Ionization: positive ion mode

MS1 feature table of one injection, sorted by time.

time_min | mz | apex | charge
0.06 | 106.989 | 4.1e0 | -
0.07 | 111.026 | 5.1e0 | -
0.10 | 135.948 | 1.4e1 | -
0.14 | 114.967 | 7.1e0 | -
0.14 | 118.943 | 9.8e0 | -
0.16 | 143.968 | 1.9e1 | -
0.16 | 258.885 | 1.1e1 | -
0.17 | 297.083 | 5.1e0 | -
0.21 | 236.940 | 7.1e0 | -
0.22 | 143.958 | 1.5e1 | -
0.23 | 155.006 | 2.5e1 | -
0.25 | 130.970 | 3.2e1 | -
0.25 | 149.959 | 6.1e0 | -
0.27 | 128.955 | 2.2e1 | -
0.27 | 100.505 | 4.1e0 | -
0.29 | 137.968 | 6.1e0 | -
0.29 | 157.998 | 4.1e0 | -
0.31 | 140.961 | 1.2e1 | -
0.31 | 114.956 | 7.1e0 | -
0.32 | 118.947 | 9.1e0 | -
0.32 | 246.861 | 4.1e0 | -
0.33 | 128.036 | 4.1e0 | -
0.34 | 195.913 | 5.1e0 | -
0.35 | 118.944 | 1.2e1 | -
0.35 | 135.951 | 7.1e0 | -
0.36 | 129.047 | 4.1e0 | -
0.37 | 142.962 | 1.7e1 | -
0.37 | 107.078 | 4.1e0 | -
0.38 | 155.005 | 2.0e1 | -
0.38 | 118.944 | 1.2e1 | -
0.40 | 143.965 | 2.1e1 | -
0.40 | 117.936 | 1.2e1 | -
0.40 | 241.883 | 8.1e0 | -
0.40 | 144.963 | 4.1e0 | -
0.41 | 114.972 | 6.1e0 | -
0.46 | 303.881 | 6.1e0 | -
0.47 | 185.990 | 1.2e1 | -
0.47 | 139.970 | 1.7e1 | -
0.47 | 111.982 | 7.8e0 | -
0.47 | 107.074 | 6.6e0 | -
0.48 | 155.005 | 2.4e1 | -
0.50 | 107.960 | 8.1e0 | -
0.50 | 184.986 | 4.1e0 | -
0.51 | 130.968 | 2.5e1 | -
0.52 | 195.922 | 5.1e0 | -
0.52 | 145.945 | 2.2e1 | -
0.52 | 149.954 | 9.1e0 | -
0.53 | 118.944 | 7.1e0 | -
0.54 | 143.963 | 2.0e1 | -
0.55 | 145.933 | 1.2e1 | -
0.56 | 128.954 | 2.5e1 | -
0.56 | 201.010 | 1.3e1 | -
0.57 | 111.033 | 7.1e0 | -
0.57 | 130.006 | 4.1e0 | -
0.57 | 105.962 | 4.1e0 | -
0.57 | 129.955 | 3.0e0 | -
0.59 | 139.969 | 1.7e1 | -
0.61 | 145.944 | 1.6e1 | -
0.61 | 118.948 | 8.6e0 | -
0.62 | 113.970 | 3.9e1 | -
0.63 | 102.095 | 2.2e1 | -
0.63 | 155.011 | 1.8e1 | -
0.63 | 128.953 | 1.8e1 | -
0.66 | 158.969 | 3.7e1 | -
0.66 | 117.938 | 1.4e1 | -
0.68 | 146.169 | 3.2e1 | -
0.68 | 144.967 | 4.1e0 | -
0.70 | 127.028 | 4.0e1 | -
0.70 | 242.008 | 2.5e1 | -
0.70 | 583.889 | 1.9e1 | -
0.70 | 186.963 | 1.8e1 | -
0.71 | 411.930 | 4.3e1 | -
0.71 | 525.907 | 3.7e1 | -
0.71 | 611.895 | 3.0e1 | -
0.71 | 483.845 | 2.2e1 | -
0.71 | 443.882 | 2.1e1 | -
0.71 | 271.950 | 2.1e1 | -
0.71 | 754.870 | 2.1e1 | -
0.71 | 110.269 | 1.9e1 | -
0.71 | 756.831 | 1.8e1 | -
0.71 | 156.017 | 1.4e1 | -
0.71 | 124.039 | 1.2e1 | -
0.72 | 100.028 | 4.4e1 | -
0.72 | 131.041 | 3.8e1 | -
0.72 | 105.008 | 3.2e1 | -
0.72 | 498.908 | 2.6e1 | -
0.72 | 482.870 | 2.2e1 | -
0.72 | 172.070 | 2.1e1 | -
0.72 | 117.948 | 2.1e1 | -
0.72 | 501.878 | 1.4e1 | -
0.73 | 256.945 | 3.3e1 | -
0.73 | 555.857 | 3.1e1 | -
0.73 | 133.002 | 2.3e1 | -
0.73 | 101.027 | 8.3e0 | -
0.74 | 308.906 | 7.1e0 | -
0.79 | 872.579 | 3.6e1 | -
0.79 | 1596.262 | 3.2e1 | -
0.83 | 312.826 | 3.6e1 | -
0.85 | 131.055 | 3.9e1 | -
0.85 | 581.932 | 1.4e1 | -
0.87 | 127.043 | 3.0e1 | -
0.87 | 252.978 | 2.9e1 | -
0.87 | 118.090 | 2.7e1 | -
0.93 | 129.062 | 2.1e1 | -
0.94 | 503.215 | 4.0e1 | -
0.94 | 115.042 | 3.8e1 | -
0.94 | 133.066 | 2.4e1 | -
0.95 | 364.071 | 3.7e1 | -
0.95 | 204.092 | 3.1e1 | -
0.95 | 120.068 | 1.4e1 | -
0.96 | 152.060 | 3.5e1 | -
0.96 | 102.059 | 1.6e1 | -
0.96 | 837.117 | 3.8e1 | -
0.96 | 397.052 | 3.8e1 | -
0.96 | 674.188 | 2.0e1 | -
0.97 | 275.994 | 3.9e1 | -
0.97 | 337.088 | 3.8e1 | -
0.97 | 838.150 | 1.2e1 | -
0.98 | 499.116 | 2.6e1 | -
0.99 | 553.064 | 3.4e1 | -
0.99 | 495.012 | 2.3e1 | -
0.99 | 860.107 | 2.1e1 | -
0.99 | 671.130 | 1.3e1 | -
1.01 | 912.025 | 7.1e0 | -
1.01 | 105.114 | 1.1e1 | -
1.02 | 460.208 | 4.3e1 | -
1.02 | 348.080 | 3.2e1 | -
1.03 | 227.983 | 4.1e0 | -
1.05 | 133.065 | 1.1e1 | -
1.05 | 109.030 | 4.1e0 | -
1.06 | 531.077 | 1.8e1 | -
1.06 | 115.045 | 1.2e1 | -
1.06 | 457.088 | 5.1e0 | -
1.06 | 106.050 | 4.1e0 | -
1.07 | 101.028 | 5.1e0 | -
1.07 | 380.023 | 4.1e0 | -
1.07 | 114.972 | 3.5e0 | -
1.07 | 185.013 | 2.7e1 | -
1.07 | 113.968 | 1.5e1 | -
1.08 | 315.920 | 1.5e1 | -
1.08 | 393.990 | 1.5e1 | -
1.08 | 143.040 | 1.3e1 | -
1.10 | 322.974 | 3.8e1 | -
1.11 | 277.034 | 3.8e1 | -
1.11 | 157.016 | 3.3e1 | -
1.12 | 189.041 | 1.9e1 | -
1.12 | 431.933 | 6.1e0 | -
1.12 | 174.894 | 5.4e0 | -
1.13 | 171.033 | 8.1e0 | -
1.13 | 123.056 | 8.1e0 | -
1.14 | 247.050 | 2.3e1 | -
1.14 | 139.036 | 1.3e1 | -
1.14 | 277.118 | 8.1e0 | -
1.15 | 129.025 | 1.3e1 | -
1.15 | 461.014 | 5.1e0 | -
1.16 | 325.048 | 2.9e1 | -
1.17 | 349.982 | 9.1e0 | -
1.18 | 147.079 | 1.3e1 | -
1.18 | 107.070 | 5.1e0 | -
1.18 | 259.956 | 1.1e1 | -
1.18 | 101.023 | 7.1e0 | -
1.19 | 157.016 | 1.9e1 | -
1.19 | 337.094 | 6.1e0 | -
1.20 | 245.006 | 7.8e0 | -
1.22 | 185.027 | 6.9e0 | -
1.23 | 383.085 | 1.4e1 | -
1.23 | 114.976 | 8.1e0 | -
1.23 | 277.113 | 2.3e1 | -
1.23 | 112.964 | 3.8e0 | -
1.24 | 189.046 | 1.6e1 | -
1.24 | 298.936 | 7.1e0 | -
1.24 | 135.943 | 4.1e0 | -
1.25 | 104.108 | 3.6e1 | -
1.25 | 128.051 | 3.0e0 | -
1.26 | 113.968 | 3.0e1 | -
1.26 | 152.062 | 2.5e1 | -
1.26 | 139.022 | 8.1e0 | -
1.27 | 185.960 | 1.3e1 | -
1.27 | 264.029 | 9.5e0 | -
1.27 | 102.057 | 3.0e0 | -
1.28 | 222.950 | 4.1e0 | -
1.29 | 104.112 | 3.3e1 | -
1.30 | 130.052 | 2.3e1 | -
1.30 | 112.054 | 1.5e1 | -
1.30 | 405.983 | 1.2e1 | -
1.30 | 145.972 | 1.1e1 | -
1.31 | 115.045 | 2.0e1 | -
1.32 | 201.009 | 6.1e0 | -
1.32 | 315.988 | 4.1e0 | -
1.33 | 147.087 | 7.1e0 | -
1.34 | 155.003 | 1.6e1 | -
1.34 | 322.600 | 5.1e0 | -
1.34 | 350.986 | 1.0e1 | -
1.36 | 134.053 | 8.1e0 | -
1.37 | 322.089 | 2.3e1 | -
1.37 | 113.030 | 1.8e1 | -
1.37 | 130.972 | 1.5e1 | -
1.37 | 317.930 | 5.1e0 | -
1.38 | 323.087 | 6.1e0 | -
1.39 | 106.049 | 5.1e0 | -
